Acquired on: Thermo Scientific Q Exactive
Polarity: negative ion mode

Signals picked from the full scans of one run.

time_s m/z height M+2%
899 362.961 1.1e4 -
901 310.902 3.4e4 -
901 184.994 1.6e4 -
901 107.036 5.0e4 -
901 118.976 2.4e4 -
901 132.057 2.1e4 -
901 139.015 1.3e4 -
901 102.028 1.1e4 -
901 221.155 1.0e4 -
902 109.030 1.5e4 -
902 137.987 1.4e4 -
902 146.046 1.0e4 -
902 213.016 9.6e3 -
903 198.991 1.7e4 -
903 223.028 1.3e4 -
903 305.024 1.2e4 -
903 194.819 3.2e4 -
903 173.031 1.7e4 -
903 302.928 1.3e4 -
903 153.092 1.3e4 -
903 351.861 1.3e4 -
903 153.031 1.1e4 -
904 335.903 2.6e4 -
904 118.976 2.6e4 -
904 256.961 2.3e4 -
904 210.932 1.5e4 -
904 294.180 1.3e4 -
904 290.894 1.2e4 -
904 284.920 1.1e4 -
904 299.007 9.7e3 -
904 163.061 9.2e3 -
905 298.914 2.6e4 -
905 257.925 1.7e4 -
905 322.950 1.3e4 -
905 259.921 1.1e4 -
905 213.113 1.0e4 -
905 292.892 3.6e4 -
905 418.902 2.9e4 -
905 222.991 2.1e4 -
905 337.899 1.9e4 -
905 274.888 1.3e4 -
905 420.855 1.2e4 -
905 226.951 9.8e3 -
905 279.961 9.8e3 -
905 158.090 8.7e3 -
906 121.073 1.4e4 -
906 98.975 1.3e4 -
906 153.039 1.2e4 -
906 417.906 9.1e3 -
907 197.097 1.5e4 -
907 116.973 1.2e4 -
907 318.849 1.0e4 -
908 173.030 1.8e4 -
908 121.021 1.4e4 -
908 241.001 1.3e4 -
908 198.966 1.2e4 -
908 82.041 1.0e4 -
908 167.035 1.0e4 -
908 147.947 1.3e4 -
908 92.025 1.0e4 -
908 184.968 9.0e3 -
909 121.072 2.0e4 -
910 279.961 1.3e4 -
910 258.921 5.4e4 -
910 74.033 1.7e4 -
910 238.950 9.4e3 -
911 99.009 3.1e4 -
911 390.295 9.9e3 -
912 121.014 5.6e4 -
912 218.976 1.4e4 -
912 118.976 2.1e4 -
912 120.988 1.5e4 -
912 228.205 1.5e4 -
912 97.041 7.8e3 -
913 258.976 1.5e4 -
913 414.876 1.0e4 -
913 117.004 9.3e3 -
913 175.996 9.1e3 -
913 158.970 8.6e3 -
913 149.047 2.2e4 -
913 257.199 1.8e4 -
913 129.039 1.2e4 -
913 182.013 9.7e3 -
913 107.994 9.0e3 -
914 158.090 1.1e4 -
914 220.996 1.0e4 -
914 122.061 1.0e4 -
915 102.028 1.4e4 -
915 172.886 1.3e4 -
915 114.980 1.1e4 -
915 127.997 1.0e4 -
915 120.038 1.1e4 -
916 155.035 1.5e4 -
916 98.975 1.4e4 -
916 178.934 8.9e3 -
917 191.108 1.1e4 -
917 305.023 1.1e4 -
917 203.056 1.0e4 -
917 280.236 8.8e3 -
917 81.046 1.1e4 -
917 102.064 1.1e4 -
917 215.093 1.1e4 -
918 339.928 2.4e4 -
918 220.179 2.0e4 -
918 380.906 1.0e4 -
918 198.966 9.2e3 -
919 200.023 1.6e4 -
919 173.045 1.4e4 -
919 118.933 1.2e4 -
920 238.949 9.9e3 -
920 130.095 9.5e3 -
920 202.999 8.4e3 -
920 121.014 5.7e4 -
920 154.941 3.6e4 -
920 88.998 3.5e4 -
920 119.059 2.1e4 -
920 169.123 1.5e4 -
920 257.936 1.0e4 -
921 106.024 1.9e4 -
921 278.999 1.2e4 -
921 279.961 9.5e3 -
922 141.030 1.1e4 -
922 234.933 9.9e3 -
922 100.926 1.9e4 -
922 132.057 1.4e4 -
922 112.014 8.4e3 -
923 243.899 4.4e4 -
923 154.940 3.8e4 -
923 88.998 3.8e4 -
923 116.074 1.4e4 -
923 158.090 1.1e4 -
923 295.921 1.1e4 -
923 235.838 1.0e4 -
923 76.948 9.2e3 -
923 127.897 9.0e3 -
924 207.945 2.3e4 -
924 97.000 1.6e4 -
924 305.023 1.1e4 -
924 139.076 1.1e4 -
924 257.016 1.1e4 -
925 213.016 9.8e3 -
926 157.976 2.4e4 -
926 224.916 8.4e3 -
927 106.986 1.6e4 -
927 163.077 1.3e4 -
927 97.066 1.3e4 -
927 303.233 1.3e4 -
927 154.941 3.3e4 -
927 88.998 3.2e4 -
927 148.973 2.5e4 -
927 390.295 1.1e4 -
928 130.095 1.1e4 -
928 267.091 1.1e4 -
929 280.236 9.9e3 -
930 194.993 2.0e4 -
930 106.024 1.8e4 -
930 343.899 1.4e4 -
930 124.052 1.4e4 -
930 127.997 1.2e4 -
930 251.016 1.2e4 -
930 322.950 1.1e4 -
930 135.031 1.0e4 -
930 225.062 9.6e3 -
930 223.082 8.8e3 -
930 299.006 8.6e3 -
930 101.981 5.6e4 -
930 193.108 1.2e4 -
930 76.991 8.2e3 -
931 99.009 3.3e4 -
931 119.058 2.2e4 -
931 347.040 1.2e4 -
931 264.161 1.1e4 -
931 153.039 1.1e4 -
931 219.088 1.1e4 -
931 181.087 9.8e3 -
931 112.090 8.5e3 -
932 89.051 3.8e4 -
932 155.063 3.6e4 -
932 97.000 2.0e4 -
932 121.072 1.9e4 -
932 245.895 1.8e4 -
932 279.000 1.5e4 -
932 236.070 1.1e4 -
932 120.038 1.0e4 -
932 256.896 8.0e3 -
932 91.030 1.7e4 -
932 132.057 1.3e4 -
932 422.928 1.0e4 -
932 198.983 8.4e3 -
932 75.029 7.6e3 -
933 149.047 1.9e4 -
933 197.118 1.1e4 -
933 116.973 1.0e4 -
933 199.954 1.0e4 -
933 279.961 9.4e3 -
934 121.014 5.0e4 -
934 233.979 1.2e4 -
934 82.041 9.9e3 -
934 391.909 1.6e4 -
934 284.920 9.8e3 -
